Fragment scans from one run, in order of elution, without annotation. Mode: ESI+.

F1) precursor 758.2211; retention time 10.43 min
147.0652 190
148.0704 96
207.0291 74
221.0848 341
223.0815 48
235.2056 57
281.0509 999
282.0516 299
283.0476 72
295.1063 122
297.1005 102
341.0147 188
342.0191 90
355.0677 588
356.0686 54
357.0614 99
370.1243 61
416.0394 109
418.0402 71
429.0891 654
430.0900 217
431.0913 69
432.0933 96
503.1077 535
504.1077 231
505.1115 152
506.1027 74
758.2236 435

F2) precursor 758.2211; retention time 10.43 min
60.0524 36
73.0466 637
119.0851 81
147.0651 779
148.0677 70
149.0618 85
206.1544 36
207.0328 186
221.0838 315
222.0850 34
223.0832 73
224.0638 33
224.0838 57
266.9999 82
281.0497 999
282.0524 193
283.0502 50
326.9645 204
327.9690 34
328.9619 53
341.0177 440
343.0180 144
355.0722 151
369.1243 61
415.0355 60
416.0337 46
417.0336 37
429.0934 34

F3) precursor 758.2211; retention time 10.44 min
142.0965 46
147.0669 39
157.0846 63
207.0325 65
221.0834 272
266.9947 42
281.0512 999
282.0529 268
283.0456 99
295.1074 40
341.0172 91
344.0125 38
355.0687 230
356.0714 92
357.0631 45
364.2516 42
415.0395 65
416.0389 89
417.0331 52
429.0901 512
430.0880 232
431.0890 90
465.3629 47
503.1066 466
504.1100 239
505.1062 172
506.1039 58
758.2193 210

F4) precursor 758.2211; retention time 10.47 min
57.0710 51
73.0477 175
147.0662 108
207.0322 70
221.0852 182
222.0864 83
266.9967 45
281.0505 999
282.0522 303
283.0555 64
295.1033 157
341.0175 107
342.0118 45
355.0707 222
369.1222 71
415.0400 38
417.0320 46
429.0894 487
430.0906 164
431.0876 170
432.0808 76
503.1083 411
504.1087 355
505.1057 142
506.1035 69
563.0635 37
741.1920 41
758.2219 468

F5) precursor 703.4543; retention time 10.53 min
419.1851 11
703.4546 999

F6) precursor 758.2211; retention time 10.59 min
73.0471 77
147.0652 134
207.0307 100
221.0837 228
222.0816 83
280.8728 75
281.0499 999
282.0520 392
283.0549 92
295.1053 83
341.0165 279
342.0189 84
355.0668 239
356.0701 169
370.1192 82
415.0365 88
416.0344 156
417.0259 70
429.0873 408
430.0842 86
430.1039 94
431.0822 152
432.0880 72
503.1054 411
504.1112 231
505.1012 207
506.1019 107
758.2194 448

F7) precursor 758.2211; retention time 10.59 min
57.0710 60
59.0490 81
73.0474 721
74.0465 248
147.0656 999
149.0424 63
149.0632 151
179.1033 61
207.0321 248
208.0322 94
209.0289 62
221.0858 377
223.0819 110
281.0504 929
282.0514 179
283.0495 153
285.0424 66
324.9865 64
326.9646 421
327.9632 94
328.1730 98
341.0167 673
342.0178 204
343.0144 98
355.0709 235
356.0678 84
415.0367 186
416.0329 135

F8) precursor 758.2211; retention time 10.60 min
73.0451 192
95.0498 100
221.0827 386
281.0515 819
282.0500 355
283.0504 124
297.1022 84
341.0175 146
355.0674 319
370.1164 198
396.3876 117
415.0410 147
416.0391 379
429.0881 648
430.0875 272
431.0844 285
433.0839 173
446.1113 88
474.4330 86
498.3480 100
503.1094 999
504.1090 305
505.1057 531
506.1017 107
507.1099 170
539.3784 160
691.3500 79
758.2200 525

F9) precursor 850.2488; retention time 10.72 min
184.9582 71
191.1529 102
221.0825 126
223.0609 227
281.0512 176
297.0807 129
298.0806 122
342.0190 110
355.0683 990
356.0709 192
357.0657 324
361.2738 82
371.1033 999
372.1025 456
373.0986 165
374.0992 150
429.0888 428
430.0905 216
445.1179 671
446.1169 450
447.1157 151
465.1212 144
503.1019 329
519.1322 127
579.1151 124
653.4881 81
694.4440 63
805.4368 78

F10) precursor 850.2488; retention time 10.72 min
73.0466 599
101.0945 150
123.1150 153
147.0667 83
224.0639 68
266.9987 408
267.9978 117
268.9953 102
281.0485 325
282.0523 263
300.0728 64
302.1624 124
341.0177 510
342.0175 98
343.0116 167
355.0683 999
356.0688 288
357.0705 331
371.0995 257
372.0996 200
415.0363 107
416.0353 113
430.0887 149
437.1932 67
438.2004 81
504.1125 128
739.4332 134
820.5410 82

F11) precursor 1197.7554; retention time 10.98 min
99.9006 33
576.2426 17
715.4669 92
881.7492 80
1064.9055 38
1145.4003 84
1153.8185 21
1179.7830 39
1182.9240 35
1197.7577 999

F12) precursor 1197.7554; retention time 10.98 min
89.0598 73
97.1027 75
176.0747 74
259.1676 102
536.4969 89
564.2355 43
565.2273 151
747.4545 160
839.6492 143
897.5832 158
898.5884 104
899.6068 111
900.6093 22
901.6111 42
921.5833 97
1163.8669 247
1163.9377 8
1197.7515 999

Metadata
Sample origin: Tunicata
Instrument: 6545 Q-TOF LC/MS
Preparation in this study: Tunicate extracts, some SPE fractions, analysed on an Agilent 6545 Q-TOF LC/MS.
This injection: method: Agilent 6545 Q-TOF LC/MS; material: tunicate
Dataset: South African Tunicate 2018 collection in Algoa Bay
